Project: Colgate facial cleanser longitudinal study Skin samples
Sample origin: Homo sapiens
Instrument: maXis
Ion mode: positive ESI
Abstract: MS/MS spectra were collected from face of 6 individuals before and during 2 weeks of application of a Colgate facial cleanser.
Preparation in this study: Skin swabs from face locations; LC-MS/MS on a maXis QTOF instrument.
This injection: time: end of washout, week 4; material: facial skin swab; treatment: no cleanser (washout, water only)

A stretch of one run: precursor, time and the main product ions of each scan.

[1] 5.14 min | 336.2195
	79.0484 22
	150.0666 21
	151.0991 15
	169.0859 14
	175.1387 21
	186.1145 19
	195.1015 25
	219.0987 14
	223.1309 13
	246.7940 5
	255.1724 10
	275.2025 14
	277.2308 18
	292.0353 23
	311.1829 17
	313.1118 5
	313.1464 12
	313.2128 13
	321.2015 13
	334.1578 11
	334.2378 17
	336.2183 100

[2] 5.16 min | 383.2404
	112.0797 4
	149.1292 7
	159.0767 6
	163.0795 5
	165.1226 5
	183.1758 6
	187.1000 3
	191.1745 4
	240.1453 3
	247.0921 6
	252.2254 4
	303.2275 4
	312.1897 2
	313.1747 4
	341.1770 3
	343.1312 6
	355.1008 6
	358.1627 3
	363.2340 3
	381.1902 7
	381.2606 66
	383.2393 100

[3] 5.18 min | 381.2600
	109.0607 14
	109.1051 18
	113.0964 15
	125.0953 15
	131.0461 10
	131.0680 10
	212.9859 18
	217.1157 13
	221.0340 10
	231.1711 13
	271.0942 12
	317.1845 10
	335.2296 11
	343.1973 13
	361.2032 12
	363.2834 11
	365.3077 13
	366.2418 11
	367.2788 10
	379.1865 13
	379.2409 12
	381.2590 100

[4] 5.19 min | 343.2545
	99.0458 30
	101.0736 36
	106.0703 22
	107.0931 31
	129.0660 100
	130.0490 82
	138.1348 25
	147.0763 44
	158.1268 26
	160.0870 21
	163.0747 64
	170.1243 26
	195.0666 24
	197.1893 22
	199.1654 22
	214.2133 28
	240.2319 26
	245.2246 25
	267.1999 28
	268.2656 25
	296.2700 36
	306.2812 22

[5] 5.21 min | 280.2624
	123.1207 12
	133.0624 11
	133.1005 18
	135.0784 56
	147.0640 9
	191.0330 14
	251.2670 3
	261.1795 7
	280.2599 100

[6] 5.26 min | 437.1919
	109.1024 7
	113.0590 11
	125.0940 13
	143.1078 7
	165.0893 7
	167.0339 6
	195.1440 12
	226.1158 10
	234.0819 8
	277.2217 12
	289.1891 10
	297.1680 6
	313.1222 8
	348.1786 9
	355.0562 6
	357.1560 10
	389.0494 7
	417.2771 11
	433.1558 9
	434.2631 10
	435.2768 31
	437.1979 100

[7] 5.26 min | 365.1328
	99.0807 11
	170.0779 16
	179.1448 7
	200.1493 13
	203.1425 11
	208.1424 12
	237.1622 15
	239.1298 11
	257.1433 14
	259.2083 10
	266.1448 15
	298.1573 17
	299.1438 8
	304.2043 13
	304.2731 9
	307.2332 12
	325.1847 19
	343.1954 25
	347.1798 13
	348.2589 10
	350.1473 12
	365.1366 100

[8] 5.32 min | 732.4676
	142.1216 100
	143.1248 23
	189.1102 20
	222.1221 19
	227.1317 23
	237.0907 29
	239.1645 18
	244.2328 23
	311.1283 24
	326.1833 15
	381.2180 15
	419.2359 16
	423.2780 25
	449.2360 26
	492.1141 16
	517.3203 15
	525.3679 17
	542.3308 20
	632.9843 15
	670.3940 20
	729.3893 15
	732.4579 64

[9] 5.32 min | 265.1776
	109.0218 68
	113.0544 23
	139.1158 38
	149.0900 72
	195.0671 56
	207.0565 38
	209.1179 89
	221.1858 44
	223.0597 50
	234.0743 12
	237.0547 35
	247.1623 45
	249.1778 48
	259.1193 53
	260.1311 100

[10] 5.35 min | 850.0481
	121.0361 5
	176.1021 6
	228.9171 5
	235.9772 4
	236.9711 6
	245.9359 4
	247.9340 4
	280.1595 5
	337.9382 5
	375.1880 5
	387.2262 5
	431.9427 7
	503.2847 5
	563.9526 7
	583.9684 5
	675.9823 13
	731.2162 5
	789.9748 4
	807.9956 100
	809.0201 10
	810.0082 5
	850.0552 35

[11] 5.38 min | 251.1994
	107.0863 19
	126.0632 17
	133.0997 17
	135.1145 17
	145.0940 24
	159.1231 26
	181.1320 13
	189.1579 17
	192.1783 16
	215.1643 9
	226.9969 21
	233.1946 17
	234.1909 27
	235.1039 14
	251.1971 100

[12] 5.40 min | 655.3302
	97.0607 21
	143.1043 20
	147.1198 27
	152.1047 20
	152.9619 18
	167.0823 31
	233.1806 21
	251.1866 21
	279.1765 19
	314.0230 19
	337.1080 56
	338.1037 43
	341.1337 58
	341.2069 50
	387.2591 24
	417.1778 21
	423.3029 18
	437.2112 37
	576.3299 19
	652.3571 20
	653.3590 33
	655.3378 100

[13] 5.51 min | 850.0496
	179.0494 6
	206.1586 5
	212.9256 7
	223.1495 5
	233.2019 6
	284.2311 6
	299.9192 10
	367.9642 7
	385.1592 6
	429.9897 7
	432.9401 6
	461.0797 5
	483.2723 6
	523.9398 6
	543.9438 12
	563.9548 7
	675.9767 18
	799.4376 6
	807.9991 100
	809.0038 22
	810.0030 10
	850.0481 49

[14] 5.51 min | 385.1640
	89.0559 16
	97.1011 11
	111.1186 13
	149.1010 20
	151.0950 24
	175.1604 9
	187.0863 11
	227.1981 8
	233.1826 10
	259.1269 9
	268.2360 13
	305.2345 9
	307.2930 12
	308.2188 10
	319.2272 9
	333.1972 12
	367.2418 10
	369.2661 22
	370.3115 8
	383.0981 14
	383.1408 10
	385.1667 100

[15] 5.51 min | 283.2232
	93.0736 7
	139.1116 8
	143.1095 5
	155.0646 14
	158.0666 9
	189.1211 7
	198.1214 9
	205.2012 14
	221.1878 8
	223.1888 5
	237.1413 8
	241.2246 5
	243.2397 8
	249.1877 2
	264.2741 2
	265.2162 10
	267.1348 6
	281.1615 10
	281.2354 7
	283.2228 100

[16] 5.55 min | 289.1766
	83.0581 11
	95.0808 5
	103.0717 9
	139.1137 6
	153.1275 11
	161.1353 6
	163.1152 6
	163.1431 7
	165.1243 7
	197.1166 7
	272.2361 5
	287.2119 4
	289.1742 100

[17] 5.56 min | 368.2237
	91.0549 4
	111.0811 4
	113.0714 3
	130.0431 4
	134.0904 4
	159.0716 3
	159.1145 4
	174.1423 5
	185.0241 5
	201.0638 5
	231.1619 4
	255.2260 4
	284.1694 5
	313.2100 3
	325.1331 7
	327.2023 51
	328.2043 12
	329.1975 4
	345.2133 100
	346.2158 27
	366.1975 5
	366.2532 5

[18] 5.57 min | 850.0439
	165.0648 6
	207.0977 4
	212.9144 4
	227.9312 8
	228.9064 5
	233.0770 4
	339.9360 9
	399.1952 5
	401.9670 9
	406.2251 5
	421.2648 5
	431.9473 8
	437.2036 9
	437.2716 5
	451.9615 5
	543.9635 7
	635.9584 8
	675.9895 13
	807.9962 100
	809.0018 25
	809.9967 5
	850.0420 53

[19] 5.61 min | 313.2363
	90.0520 14
	109.0985 16
	111.0793 21
	117.0547 41
	118.0373 17
	118.0577 16
	123.0866 23
	133.1004 17
	139.0975 11
	148.1197 21
	149.0601 63
	169.1255 14
	183.1376 12
	185.1203 17
	193.1468 17
	247.2014 23
	277.2300 22
	279.2377 15
	280.2580 11
	295.1970 16
	295.2237 18
	313.2336 100

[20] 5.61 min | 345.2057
	85.0634 19
	89.0415 17
	91.0485 12
	114.0899 17
	118.0912 15
	119.0733 14
	120.0640 16
	162.1104 13
	163.0657 26
	164.0794 13
	167.1002 18
	167.1194 12
	181.1670 13
	200.0580 17
	220.2028 13
	223.0980 13
	239.2026 16
	265.1699 21
	327.1921 26
	328.2071 16
	329.2838 13
	345.2011 100

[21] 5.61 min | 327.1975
	95.0813 24
	104.0631 26
	105.0688 30
	150.0198 8
	171.0076 27
	185.0254 40
	199.0425 100
	203.1962 36
	209.1570 27
	227.0919 9
	235.2004 25
	243.1707 36
	251.2029 27
	253.1321 21
	254.2396 18
	255.0983 18
	285.2673 26
	308.1467 14
	309.3841 5
	318.6679 17
	325.1688 17

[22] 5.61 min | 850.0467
	99.0408 9
	119.0881 9
	143.1071 11
	155.9783 8
	227.9427 7
	237.9741 9
	241.9612 8
	293.1768 8
	319.9337 10
	327.2490 12
	371.2856 10
	476.2503 9
	543.9600 8
	675.9829 23
	676.9923 10
	807.0848 8
	807.8943 26
	807.9943 100
	808.9000 8
	808.9346 7
	809.0122 21
	809.9954 9

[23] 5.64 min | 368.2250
	121.0368 7
	123.1101 7
	137.1008 5
	171.0131 17
	179.0692 6
	179.1527 6
	185.0283 8
	186.0307 10
	191.1461 7
	199.0418 13
	219.1396 6
	269.0689 7
	277.2120 5
	278.2010 6
	289.1328 8
	307.1558 6
	309.1859 11
	327.2005 83
	328.1977 9
	345.2106 100
	346.2128 25
	366.1263 6

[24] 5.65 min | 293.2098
	83.0836 65
	95.0854 72
	151.0971 75
	151.1154 66
	159.1178 73
	160.1227 35
	163.1164 100
	177.1261 43
	181.1149 57
	183.1735 63
	191.1327 53
	205.1354 40
	206.1348 46
	211.1552 56
	235.1434 56
	239.1835 33
	245.2223 58
	253.2139 44
	275.2046 54
	276.1960 42
	291.1873 32

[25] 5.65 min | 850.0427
	167.1092 6
	236.9660 13
	299.9165 7
	319.9102 8
	325.1429 7
	357.9635 6
	359.9530 7
	371.2790 10
	407.9563 6
	431.9657 7
	485.3064 7
	541.2859 8
	553.9940 7
	583.3530 6
	583.9376 9
	675.9853 23
	694.0016 10
	807.9950 100
	808.9686 9
	809.0112 20
	810.0479 8
	811.0682 6

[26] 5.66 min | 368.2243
	105.0677 15
	138.0920 9
	167.1407 10
	169.0278 9
	173.0205 9
	173.1419 10
	179.1052 10
	199.0365 9
	239.1058 8
	249.1097 9
	261.2215 10
	268.1947 11
	307.1749 9
	327.1955 100
	328.2018 14
	345.2071 83
	346.2078 19
	347.2232 9
	349.3066 12
	351.2646 31
	366.1394 15
	366.2551 11

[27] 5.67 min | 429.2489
	133.0883 4
	177.1117 8
	195.1247 19
	243.2254 7
	349.2494 6
	349.2949 100
	350.2951 18

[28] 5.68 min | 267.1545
	121.0987 4
	161.1360 4
	201.0170 3
	203.1782 2
	207.2100 2
	215.1700 3
	248.2180 3
	249.2580 3
	251.2011 13
	265.2168 3
	267.1562 100

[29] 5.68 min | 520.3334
	99.0397 5
	104.1042 44
	153.0858 4
	166.0621 3
	167.0649 4
	184.0674 58
	185.0757 10
	205.1186 4
	209.0663 5
	211.1643 4
	219.0975 5
	240.0950 4
	253.1505 6
	279.1921 4
	285.1827 6
	315.1844 6
	345.2061 4
	390.2245 5
	443.2497 4
	502.3272 5
	517.3132 5
	520.3350 100

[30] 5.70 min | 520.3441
	93.0624 31
	95.0810 20
	104.0980 18
	184.0718 79
	185.0798 20
	187.1169 19
	193.1252 34
	254.0798 20
	263.1271 22
	290.3419 21
	295.1154 20
	298.1311 21
	299.1173 20
	371.2719 20
	377.2159 19
	383.2496 19
	389.2018 19
	433.2074 18
	438.3263 20
	517.3845 32
	518.3705 34
	520.3436 100

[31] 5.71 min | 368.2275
	99.0445 12
	153.0034 9
	185.0260 7
	186.1321 7
	195.1383 10
	199.0423 6
	199.1808 6
	209.0548 8
	209.1502 6
	233.1861 5
	278.2035 7
	309.1959 7
	317.2014 5
	325.1553 8
	326.2961 4
	327.1960 65
	329.1912 6
	341.1892 5
	345.2053 100
	346.2058 31
	347.2098 12
	349.2981 6

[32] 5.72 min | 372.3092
	85.0289 100
	86.0203 26
	102.0683 35
	111.0429 46
	129.0513 28
	139.1105 26
	144.1052 49
	229.1676 29
	236.1109 30
	243.0474 27
	250.2626 33
	251.1455 32
	255.2314 26
	263.2501 59
	265.2475 28
	268.2739 93
	275.0577 28
	305.2278 35
	314.2277 40
	347.2195 78
	355.2533 44
	370.2769 27

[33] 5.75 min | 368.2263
	105.0663 9
	159.1178 14
	169.0942 10
	174.1211 11
	185.0274 10
	199.0342 9
	207.1400 11
	231.1359 12
	240.2320 10
	241.1954 11
	285.2562 11
	307.1851 11
	325.1927 9
	327.1979 56
	328.1969 12
	329.1906 19
	345.2051 100
	346.2091 22
	351.2618 12
	363.2243 8
	366.1468 22
	368.2254 15

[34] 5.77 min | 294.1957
	93.0628 3
	109.0607 5
	112.0368 8
	171.1695 4
	176.1099 3
	191.0674 3
	203.1362 4
	229.9876 1
	233.1467 2
	235.2013 2
	245.0368 4
	249.2142 4
	253.0346 2
	255.2275 9
	257.1843 2
	258.1810 1
	277.1020 4
	277.2098 4
	279.2149 1
	292.1968 6
	294.1963 100

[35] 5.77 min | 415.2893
	133.0583 100
	163.0829 51
	168.0816 77
	184.1071 75
	217.1473 59
	261.0308 77
	267.1932 65
	281.1280 67
	283.1338 76
	299.2391 69
	325.1827 64
	327.1846 49
	355.2431 55
	371.2000 57
	372.1374 61
	374.2405 61
	383.1986 64
	396.2657 53
	399.1620 67
	399.1917 60
	410.1710 59
	413.3236 67

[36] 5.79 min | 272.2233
	90.0522 100
	91.0562 5
	95.0861 5
	99.0703 3
	147.1209 3
	183.1745 7
	272.2259 80

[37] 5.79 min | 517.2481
	87.0430 4
	143.1137 3
	179.0495 4
	195.0831 4
	229.1164 3
	243.2285 4
	244.1137 3
	261.1559 4
	313.2111 4
	365.1850 4
	369.2386 3
	372.3032 3
	392.1437 3
	397.3007 5
	437.2447 3
	437.2799 4
	437.3428 6
	514.2228 5
	515.2963 3
	515.3365 6
	515.3697 5
	517.2448 100

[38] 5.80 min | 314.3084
	95.0820 7
	107.0835 8
	117.0530 17
	121.0930 9
	137.1289 8
	140.9973 11
	149.0500 7
	156.0930 6
	175.1464 7
	179.1763 6
	185.0256 6
	189.0965 9
	205.1819 8
	221.1842 10
	224.0575 6
	254.2097 8
	266.2717 10
	275.1386 6
	295.1425 7
	296.2888 100
	297.2660 6
	297.2929 15

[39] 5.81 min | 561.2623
	105.0776 22
	120.0844 25
	161.0859 20
	165.0802 34
	176.1181 29
	211.0977 19
	231.1687 24
	244.1048 23
	245.0383 21
	252.2170 20
	263.0959 19
	291.2082 28
	293.1949 30
	294.1691 26
	311.2294 23
	319.9510 18
	441.3054 100
	442.3098 35
	481.3016 32
	481.3473 31
	559.2509 22
	559.2955 20

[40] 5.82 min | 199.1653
	86.0656 13
	95.0829 17
	97.0615 15
	101.0576 15
	115.1051 29
	128.0848 15
	129.0870 7
	139.1067 10
	144.0862 13
	163.1453 100
	164.1533 20
	165.0792 16
	170.1506 16
	181.1534 83
	182.1686 27
	199.1620 30

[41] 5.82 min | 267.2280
	95.0762 97
	97.0957 56
	109.1044 56
	111.1111 56
	123.1037 52
	141.1296 46
	151.1333 45
	153.1106 42
	163.1337 33
	179.0836 46
	183.1034 41
	207.1797 34
	209.0617 34
	212.1521 37
	223.2131 34
	231.2015 45
	232.2238 34
	233.1920 43
	233.2297 43
	249.2001 100
	251.1693 58
	251.1986 46

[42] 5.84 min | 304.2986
	91.0512 6
	92.0246 1
	92.0552 2
	175.0198 1
	212.2317 17
	213.2333 3
	265.0043 1
	286.2475 1
	304.2956 100

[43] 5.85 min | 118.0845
	100.0709 11
	118.0852 100

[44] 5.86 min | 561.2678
	177.1150 6
	185.0856 4
	209.0543 4
	209.0908 3
	209.1619 3
	243.2290 4
	267.1565 3
	279.2007 4
	287.2606 5
	291.1500 3
	292.1982 5
	327.1976 14
	385.2191 3
	437.3585 3
	441.3212 3
	472.3281 4
	481.3780 52
	482.3481 5
	482.3885 9
	527.3607 3
	559.3613 6
	561.2733 100

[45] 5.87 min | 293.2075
	91.0549 4
	107.0841 6
	127.0778 4
	130.0921 3
	134.0671 4
	153.1336 3
	159.1129 5
	169.0722 3
	176.1577 5
	177.1673 6
	193.1238 4
	208.9928 3
	209.0142 4
	217.1569 5
	257.1971 4
	271.1036 3
	275.2035 6
	276.1598 4
	276.2604 3
	285.0959 3
	291.1949 13
	293.2066 100

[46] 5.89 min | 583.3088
	143.0794 5
	173.1347 6
	183.1016 7
	221.1401 5
	231.1529 5
	239.2255 6
	250.0962 5
	277.0978 6
	313.1454 9
	315.1936 9
	333.1366 7
	354.2562 6
	392.2078 7
	393.1648 5
	413.1825 5
	417.1547 6
	503.3532 100
	504.3549 41
	505.3481 7
	545.2407 6
	569.4056 5
	580.3237 5

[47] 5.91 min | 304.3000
	91.0490 4
	109.1015 4
	123.1154 3
	145.1016 4
	155.1425 3
	157.1192 4
	170.0857 3
	212.2325 6
	213.2421 2
	231.1138 4
	279.1039 2
	285.2045 2
	286.2831 3
	302.2580 2
	304.2961 100

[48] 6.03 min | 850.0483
	165.0928 3
	201.1110 4
	233.9657 4
	245.9452 4
	248.9091 4
	320.9252 3
	381.9503 3
	391.9358 8
	431.9455 6
	451.9605 4
	471.9480 4
	523.9742 4
	543.9570 5
	544.9796 3
	583.9695 3
	655.9785 6
	675.9852 9
	808.0029 100
	808.9923 17
	850.0446 27

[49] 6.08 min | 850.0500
	149.0244 5
	153.1322 6
	159.0786 5
	167.0729 5
	181.0621 6
	185.0835 7
	237.2171 6
	249.1538 5
	255.2280 18
	257.2366 5
	272.2596 22
	299.9276 6
	303.2069 6
	385.2809 6
	577.1212 7
	583.9657 5
	655.9760 10
	676.9688 5
	693.9919 6
	807.9992 100
	808.9992 15
	850.0442 47

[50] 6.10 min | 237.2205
	125.0935 13
	135.1143 10
	163.1476 11
	177.1764 8
	219.2052 14
	220.2053 7
	230.1365 3
	237.2180 100

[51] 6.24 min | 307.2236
	93.0671 2
	95.0867 1
	159.1158 2
	171.0642 2
	203.1304 2
	217.1815 2
	244.1762 1
	267.2331 1
	269.2444 2
	273.2212 1
	277.2119 1
	285.1676 1
	287.2365 2
	305.2021 2
	307.2231 100

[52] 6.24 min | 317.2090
	121.1020 2
	129.0533 2
	150.0649 2
	169.1196 2
	227.0563 2
	227.2000 1
	253.2045 1
	279.2256 2
	280.2536 2
	284.2397 1
	288.2906 3
	312.9706 1
	315.1832 2
	317.2069 100

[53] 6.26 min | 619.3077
	229.9171 1
	239.0851 2
	265.0997 1
	287.1402 1
	307.2234 1
	309.1201 1
	319.2210 1
	321.2405 1
	322.2444 1
	331.9564 1
	335.1245 2
	337.1031 2
	393.9710 1
	499.3585 11
	500.3640 2
	516.3724 1
	539.3583 2
	539.4164 2
	540.0051 1
	617.3524 1
	617.3926 1
	619.3083 100

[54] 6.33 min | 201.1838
	89.0585 18
	95.0847 7
	101.0582 11
	117.0877 9
	131.1029 7
	183.1717 8
	201.1866 100

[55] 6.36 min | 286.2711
	85.0619 8
	95.0451 14
	101.0552 12
	107.0846 18
	109.0984 11
	111.0777 15
	171.1177 9
	183.1141 12
	197.1211 11
	201.1612 14
	211.2041 11
	231.2095 10
	235.1959 10
	246.1559 10
	250.2161 14
	251.2170 10
	251.2440 8
	267.2282 9
	268.2087 10
	268.2647 8
	269.2446 8
	286.2691 100

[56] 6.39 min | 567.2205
	99.0383 7
	111.0771 7
	167.0693 7
	173.0539 8
	195.0880 7
	221.0680 7
	223.1270 8
	242.2820 9
	243.2879 9
	252.1957 7
	265.1032 7
	281.2985 7
	285.1350 6
	342.2039 6
	347.1015 14
	351.2589 7
	395.1906 7
	445.1715 17
	453.2567 7
	493.3658 7
	548.3215 7
	567.2137 100

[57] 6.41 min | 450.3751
	89.0580 13
	119.0849 15
	136.0340 17
	145.1253 100
	149.0599 13
	158.0551 13
	168.1298 17
	177.1644 25
	179.1371 13
	217.1696 16
	249.1555 15
	299.2754 18
	301.1479 19
	307.2287 14
	320.1718 17
	355.2753 19
	356.2866 15
	387.7210 18
	407.3209 14
	431.2525 13
	433.3486 63
	435.2281 21

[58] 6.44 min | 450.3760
	83.0488 59
	107.0853 100
	115.1106 48
	125.0996 68
	133.0905 38
	145.1193 57
	157.0847 62
	170.1931 47
	203.1749 56
	221.1172 43
	224.0593 42
	279.1200 38
	283.1794 74
	295.1830 39
	309.2233 54
	331.2206 55
	363.3053 53
	369.2971 45
	391.3721 59
	435.2059 40
	448.3033 43
	448.3258 57

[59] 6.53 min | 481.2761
	89.0543 5
	95.0840 4
	167.1392 3
	177.1064 5
	178.1211 3
	181.0874 5
	190.1611 4
	223.0844 4
	237.0773 4
	243.1557 3
	322.2353 3
	323.0986 3
	348.2132 4
	369.1686 4
	399.3056 81
	400.3136 13
	429.3307 3
	444.3013 4
	463.2905 3
	465.3761 4
	479.3293 9
	481.2729 100

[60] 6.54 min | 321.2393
	107.0886 1
	112.1205 1
	151.1133 1
	153.1274 1
	160.1137 1
	168.0559 1
	175.1100 1
	177.1644 1
	193.1677 1
	201.1636 2
	211.2079 2
	227.0470 1
	249.1991 1
	261.1805 1
	285.2425 3
	286.2447 1
	298.1273 1
	299.1347 1
	303.2583 1
	305.2448 1
	319.2231 14
	321.2386 100
